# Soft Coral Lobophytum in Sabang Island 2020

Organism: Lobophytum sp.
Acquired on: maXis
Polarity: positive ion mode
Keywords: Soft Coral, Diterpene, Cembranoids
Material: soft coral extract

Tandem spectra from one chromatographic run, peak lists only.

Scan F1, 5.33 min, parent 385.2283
strong (>30%): 385.2282
medium (5-30%): 325.2046 383.2110
weak (<5%): 326.2080 323.1878 119.0619 107.0616 133.0788 159.0949 105.0446 327.2170 93.0421 357.1648 359.1833 121.0770 341.1714 135.0957 131.0617

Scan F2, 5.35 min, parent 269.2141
strong (>30%): 171.0974 145.0800 157.0810 269.2137 131.0624 199.1301 119.0620 159.0968 183.0983 143.0636 173.1139 213.1479 105.0448 169.0815 185.1136 267.1975 197.1139 147.0960 211.1326 161.1133 133.0783 175.1284 81.0412
medium (5-30%): 156.0739 129.0459 107.0592 93.0430 121.0790

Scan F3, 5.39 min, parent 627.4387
strong (>30%): 325.2046
medium (5-30%): 326.2078 327.2199 323.1894
weak (<5%): 324.1923 328.2230 624.0320

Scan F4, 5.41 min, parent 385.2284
strong (>30%): 385.2285
medium (5-30%): 325.2044 383.2127 323.1888
weak (<5%): 327.2198 326.2070 119.0615 133.0784 107.0597 105.0440 147.0952 121.0778 145.0802 359.1825 341.1715 324.1922 157.0804 93.0428 159.0968 151.0904 171.0980 135.0941 91.0265 163.0935 109.0384 131.0619 109.0763 84.9313

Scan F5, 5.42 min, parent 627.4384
strong (>30%): 325.2047
medium (5-30%): 326.2081 323.1898 322.1963 331.2018 322.6983
weak (<5%): 327.2162 331.7037 324.1925 332.2050

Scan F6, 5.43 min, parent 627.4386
strong (>30%): 325.2048
medium (5-30%): 326.2083 322.1964 331.2020 322.6983 323.1909 331.7036
weak (<5%): 327.2145 324.1930 332.2051

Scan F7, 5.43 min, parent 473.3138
strong (>30%): 322.1964 331.2018 322.6982 331.7036
medium (5-30%): 323.1994 332.2050 321.1884
weak (<5%): 321.6900 324.1946 323.6990 333.1987 342.7109 332.7047 359.1836

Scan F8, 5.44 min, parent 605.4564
strong (>30%): 303.2218 285.2100 153.1069 209.1376 191.1259 257.2137 149.1117 135.0943
medium (5-30%): 151.0907 147.0952 123.0929 137.0740 121.0773 107.0598 109.0758 304.2245 173.1136 153.0707 229.1803 163.1286 243.1613 95.0586 267.1993 286.2135 133.0786 163.0923 167.0876 159.0970

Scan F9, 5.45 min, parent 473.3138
strong (>30%): 322.1966 331.2018 322.6977 321.1875 331.7030
medium (5-30%): 470.2877 321.6889 471.2900 323.1995 332.2064 330.1920
weak (<5%): 314.2024 320.1795 323.6984 332.7061 330.6956 313.1886 359.1839 315.2043 377.1956 341.1688 470.3909 333.1999 198.0922 343.2087 324.1938 314.6987 312.1816

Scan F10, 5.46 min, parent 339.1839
strong (>30%): 339.1842
weak (<5%): 189.0865 337.1689 322.1954 198.0921 321.1919 105.0452 173.0744 93.0419 171.0142 187.0912 269.1384 135.0583 135.0934 239.0466 279.1120 151.0916 121.0782 285.0869 331.1501 195.0555 95.0586 147.0952 171.0979 111.0557 231.0522 160.9904 291.1201

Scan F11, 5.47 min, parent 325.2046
strong (>30%): 325.2041
medium (5-30%): 323.1891
weak (<5%): 93.0430 145.0792 133.0787 119.0621 131.0621 121.0748 143.0623 195.1053 95.0586 171.0984 169.0822 179.0744 159.0963 185.1128 243.0894 158.0886 183.0980 149.0784 107.0599 155.0155 184.1065 91.0263 179.0195 129.0481 189.0859 117.0477

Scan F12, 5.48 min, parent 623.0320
strong (>30%): 325.2049 623.0315 540.0046 323.1889
medium (5-30%): 477.9855 558.0154 475.9908 393.9653 455.9832 415.9663 413.9707 541.0052 331.9438 324.1923 351.9525 326.2088
weak (<5%): 289.9318 457.9801 353.9482

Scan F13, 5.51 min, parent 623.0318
strong (>30%): 325.2047 323.1890
medium (5-30%): 623.0317 540.0043 324.1925 477.9860
weak (<5%): 326.2079 558.0145 322.1962 475.9903 455.9834 393.9651 413.9714 415.9681 331.2013 322.6973 541.0065 331.9446 303.2218 351.9518

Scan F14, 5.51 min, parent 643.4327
strong (>30%): 325.2047 341.1995
medium (5-30%): 339.1851 326.2081 343.2158 323.1898 342.2028
weak (<5%): 324.1925 340.1879 322.1964 344.2190 327.2147 322.6979 331.1996

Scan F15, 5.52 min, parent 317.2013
strong (>30%): 107.0598 105.0441 145.0797 119.0615 93.0428 133.0786 95.0584 173.1134 161.0763 131.0626 147.0954 157.0807 121.0766 135.0947 143.0632 171.0974 159.0968 81.0408 183.0990 109.0761 177.0732 163.0924 79.0250 135.0586 149.1115 147.0594 123.0562 91.0268

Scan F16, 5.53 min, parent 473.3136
strong (>30%): 322.1962 322.6980 331.2014
medium (5-30%): 321.1890 331.7032 323.1999 321.6895 359.1831 341.1703
weak (<5%): 332.2051 313.1906 377.1918 330.1949 189.0860 323.7018 314.1970 198.0921 315.2057 313.6930 360.1854 324.1285 320.1796 324.1924 180.0794 330.6967 188.0796 255.1369 332.7058

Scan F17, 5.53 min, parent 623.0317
strong (>30%): 325.2050 323.1890
medium (5-30%): 623.0323 540.0046 324.1931 477.9866 558.0154 326.2084
weak (<5%): 475.9904 393.9647 455.9836 322.1964 413.9725 415.9670 541.0060 331.9445 303.2220 351.9516 331.2022

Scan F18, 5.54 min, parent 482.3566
strong (>30%): 104.0812 184.0554 482.3567
medium (5-30%): 124.9763 86.0684 105.0845 185.0583 322.1960
weak (<5%): 166.0432 359.1832 330.1943 331.1996 322.6980 321.1876 464.3447 330.6961 341.1709 377.1902 98.9572 375.1774 189.0869

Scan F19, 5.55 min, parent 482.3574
strong (>30%): 104.0813 184.0556 482.3574
medium (5-30%): 124.9763 322.1964 330.1934 86.0684 359.1819 322.6975 331.2004 105.0843 341.1710 330.6964
weak (<5%): 185.0590 377.1930 166.0438 189.0868 331.7027 323.2014 321.1886 198.0923 360.1860 424.2815 342.1736 180.0796 107.0603 375.1741 105.0446

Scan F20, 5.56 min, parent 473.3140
strong (>30%): 322.1963 322.6980
medium (5-30%): 331.2017 331.7035 323.1997
weak (<5%): 359.1819 332.2054 341.1711 313.1903 324.1943 323.7016 377.1938 189.0861 301.1896 321.1885 313.6920 180.0810 198.0921 360.1853 324.1290 342.7109 314.1981

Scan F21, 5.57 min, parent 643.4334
strong (>30%): 325.2047
medium (5-30%): 341.1999 326.2081 343.2159 322.1961 342.2027
weak (<5%): 339.1842 327.2162 322.6974 323.1914 331.2013 603.2225 344.2196 330.1949 340.1892 331.7038 324.1923 527.2064

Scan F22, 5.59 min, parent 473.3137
strong (>30%): 322.1962 322.6981
medium (5-30%): 331.2018 323.1996 331.7034 321.1883 359.1819
weak (<5%): 189.0864 313.1909 341.1704 332.2052 321.6902 324.1937 180.0805 323.7004 301.1893 314.1990 377.1934 313.6928 198.0923 315.2057 324.6937 171.0744 342.7104

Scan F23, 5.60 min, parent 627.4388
strong (>30%): 325.2048
medium (5-30%): 326.2081 323.1890
weak (<5%): 327.2131 322.1961 324.1923 322.6985

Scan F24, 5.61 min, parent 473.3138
strong (>30%): 322.1963 322.6980
medium (5-30%): 331.2017 323.1992 331.7034
weak (<5%): 321.1885 301.1900 324.1937 332.2050 359.1823 323.7000 321.6900 301.6915 294.1811 341.1713 189.0869 310.1960

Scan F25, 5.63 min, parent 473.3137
strong (>30%): 322.1962 322.6979
medium (5-30%): 331.2017 323.1992 331.7035
weak (<5%): 301.1898 321.1882 324.1942 359.1821 332.2046 323.6999 294.1815 301.6917 341.1706 310.1958 189.0863 321.6903 313.1907 324.6952

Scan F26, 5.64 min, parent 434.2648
strong (>30%): 434.2640 370.2627
medium (5-30%): 234.1309 166.0644 371.2668 432.2252 359.1799 302.1983 130.0063 152.0477 86.0323 322.1968
weak (<5%): 341.1719 419.2447 387.1786 405.1862 107.0589 389.3003 235.1351 149.0723 121.0780 322.7004 372.2698 431.2764 354.2676 395.1563 389.2070 164.0479

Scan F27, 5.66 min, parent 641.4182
strong (>30%): 339.1844 325.2043
medium (5-30%): 340.1880 326.2077 341.1974 322.1966 323.1902
weak (<5%): 343.2154 322.6977 327.2146 321.1874 324.1939 331.2006 342.2021 329.1862 357.1961 359.1817

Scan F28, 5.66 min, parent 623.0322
strong (>30%): 325.2046
medium (5-30%): 623.0315 323.1887 540.0038 326.2080
weak (<5%): 477.9859 558.0151 475.9901 393.9642 455.9834 322.1965 324.1926 413.9712 415.9663 541.0065 331.9452

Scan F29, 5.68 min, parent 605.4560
strong (>30%): 605.4570
medium (5-30%): 303.2216 131.0627 145.0797 119.0618 133.0782 477.3698 157.0813 183.0984 171.0982 129.0475 121.0777 213.1488 201.1465 189.1462 587.4460 169.0819 159.0959 175.1291 225.1492 135.0941 569.4332 105.0442 93.0431 143.0640 241.1808 163.1290 149.0743

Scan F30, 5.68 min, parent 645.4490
strong (>30%): 325.2046
medium (5-30%): 326.2079 343.2155 341.1997 322.1957 339.1847
weak (<5%): 327.2148 323.1915 344.2192 340.1884 322.6988 342.2031 331.2022 359.1813 329.2370 324.1931

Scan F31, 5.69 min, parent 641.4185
strong (>30%): 325.2047
medium (5-30%): 339.1848 341.1996 322.1967 343.2153 326.2079 323.1895 322.6987 340.1878
weak (<5%): 331.2015 342.2018 324.1916 359.1824 321.1870 331.7036 510.3904 344.2195 327.2165 337.1682 377.1920

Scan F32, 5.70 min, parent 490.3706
strong (>30%): 490.3705 104.0811
medium (5-30%): 132.0791
weak (<5%): 105.0847 86.0686 133.0824 252.1329 359.1826 322.1964 341.1718 72.9977 313.2667

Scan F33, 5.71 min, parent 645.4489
strong (>30%): 325.2043
medium (5-30%): 326.2072 341.1991 343.2155 339.1848 327.2181 323.1898 340.1887 342.2044 345.1960
weak (<5%): 344.2191 329.2339 264.2551 322.1956 520.5090 502.4947 324.1933 345.2272 503.5014 280.2533 328.2192 521.5095 359.1826 510.3917 518.4868 265.2582 322.7025

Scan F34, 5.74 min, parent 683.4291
strong (>30%): 325.2043 381.1966 323.1890
medium (5-30%): 326.2080 327.2200 383.2115 321.1725 382.2005 385.2273 324.1921
weak (<5%): 328.2236 322.1764 329.2331 384.2161 365.2018 386.2313 339.1884

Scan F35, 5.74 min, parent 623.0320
strong (>30%): 623.0318 323.1891 325.2047 540.0040
medium (5-30%): 477.9859 558.0161 393.9648 475.9903 455.9841 324.1927 154.9900 252.9740 415.9667 413.9720 541.0079 326.2082 331.9456 351.9514 234.9630
weak (<5%): 457.9798 289.9321 559.0203 478.9813 579.3037

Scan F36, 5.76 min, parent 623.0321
strong (>30%): 325.2048 623.0320 540.0049 323.1890
medium (5-30%): 477.9865 558.0151 475.9908 393.9653 455.9827 252.9742 154.9899 415.9682 324.1924 413.9708 331.9447 326.2081 541.0059 234.9625
weak (<5%): 351.9515 289.9338 457.9791 98.9578 327.2194 579.3055 173.0016

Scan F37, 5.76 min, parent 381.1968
strong (>30%): 323.1898
medium (5-30%): 381.1958 321.1735 325.2054 341.1983 145.0783 339.1811 105.0437 133.0790 119.0625 161.1146 197.1153 342.2013 107.0596 359.1843 121.0769 324.1945 109.0774 159.0979 172.1007 165.0718 322.2002 365.1678 155.0661 147.0953 183.0990 143.0634 340.1855

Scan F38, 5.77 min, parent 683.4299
strong (>30%): 325.2043 381.1966
medium (5-30%): 383.2127 323.1891 327.2187 326.2063 385.2287 382.2022 321.1727 554.1807 519.1660 397.1599 359.1824 384.2171
weak (<5%): 324.1898 365.1731 537.1761 385.1635 387.1850 341.1705 555.1844 328.2241 395.1589 396.1626 360.1827 538.1790 369.1951 405.1873

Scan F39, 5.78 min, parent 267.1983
strong (>30%): 169.0817 267.1980 171.0983 157.0804 197.1143 211.1303 119.0611 183.0982 145.0799 159.0963 143.0636 173.1143 225.1485 181.0843 199.1310 155.0661 105.0437 131.0622 93.0430 133.0787 107.0596 185.1145 121.0784 223.1327 213.1487
medium (5-30%): 156.0732 144.0707 147.0954

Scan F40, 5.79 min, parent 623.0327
strong (>30%): 325.2045 623.0319
medium (5-30%): 540.0045 323.1900 322.1964 477.9854 558.0153 322.6980 393.9649
weak (<5%): 475.9904 326.2087 455.9832 331.2015 154.9903 413.9724 415.9658 541.0087 252.9737 331.9445 324.1926 351.9502 234.9621 331.7040 289.9319 321.1898 457.9789 478.9834 353.9477

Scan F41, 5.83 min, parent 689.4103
strong (>30%): 387.1790 385.2263 383.2114 405.1893 370.2650 325.2039 327.2198 382.1999
medium (5-30%): 384.2162 371.1830 388.1799 359.1821 381.1974 341.1725 389.1921 386.2307 326.2067 689.4094 687.3857 328.2206 387.2404 329.2324 371.2691 407.2022 406.1957 343.1861 323.1878 339.1827

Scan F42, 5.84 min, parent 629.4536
strong (>30%): 325.2046 327.2198
medium (5-30%): 326.2079 328.2233 323.1891
weak (<5%): 329.2333 324.1936 615.4044

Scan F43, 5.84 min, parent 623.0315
strong (>30%): 623.0320 540.0042 325.2049
medium (5-30%): 477.9860 558.0147 393.9648 475.9904 455.9818 413.9723 323.1894 541.0056 415.9670 331.9440 351.9517 289.9326
weak (<5%): 457.9793 290.9166

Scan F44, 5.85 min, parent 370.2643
strong (>30%): 370.2634 327.2188 121.0422
medium (5-30%): 328.2280 131.0634 93.0427 368.2518 329.2295 178.1026 147.0969 247.9174 107.0605 183.0974 157.0802 159.0979 135.0938 121.0771 343.1818 359.1807 105.0442 189.0851 81.0416 199.1317 91.0254 331.1867 161.1143 341.1706 269.1757

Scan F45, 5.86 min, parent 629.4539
strong (>30%): 325.2046 327.2201
medium (5-30%): 326.2083 328.2237 323.1893
weak (<5%): 329.2319 324.1922

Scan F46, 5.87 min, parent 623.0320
strong (>30%): 623.0316 540.0041
medium (5-30%): 477.9853 558.0158 325.2049 475.9911 393.9640 455.9839 323.1893 413.9722 415.9676 541.0081 331.9443 457.9786 351.9520
weak (<5%): 289.9323 559.0178

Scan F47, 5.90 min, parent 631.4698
strong (>30%): 327.2204
medium (5-30%): 325.2044 328.2237
weak (<5%): 326.2079 323.1893 324.1933 329.2296 345.2316 343.1863

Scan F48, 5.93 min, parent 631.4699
strong (>30%): 325.2043 326.2077
medium (5-30%): 327.2185 323.1887 324.1925 328.2233
weak (<5%): 329.2326 322.1952

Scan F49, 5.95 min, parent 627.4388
strong (>30%): 325.2047
medium (5-30%): 326.2082 323.1897 327.2192 322.1960
weak (<5%): 324.1928 314.1984 322.6980 321.1889 314.6998 328.2233 359.1823

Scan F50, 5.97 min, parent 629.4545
strong (>30%): 325.2046 327.2198
medium (5-30%): 326.2081 323.1895 328.2230
weak (<5%): 324.1937 314.1977 322.1953 343.1859

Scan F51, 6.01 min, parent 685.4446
strong (>30%): 325.2046 383.2135 323.1903
medium (5-30%): 326.2076 385.2262 327.2192 384.2163 324.1913 341.2007 339.1866 381.1935 289.1354
weak (<5%): 307.1483 371.1750 309.2072 369.1958 683.4347 369.2314 386.2341 367.2181 355.1809 682.4650 387.2428 353.2007 683.3805 682.4047 382.2020 328.2239
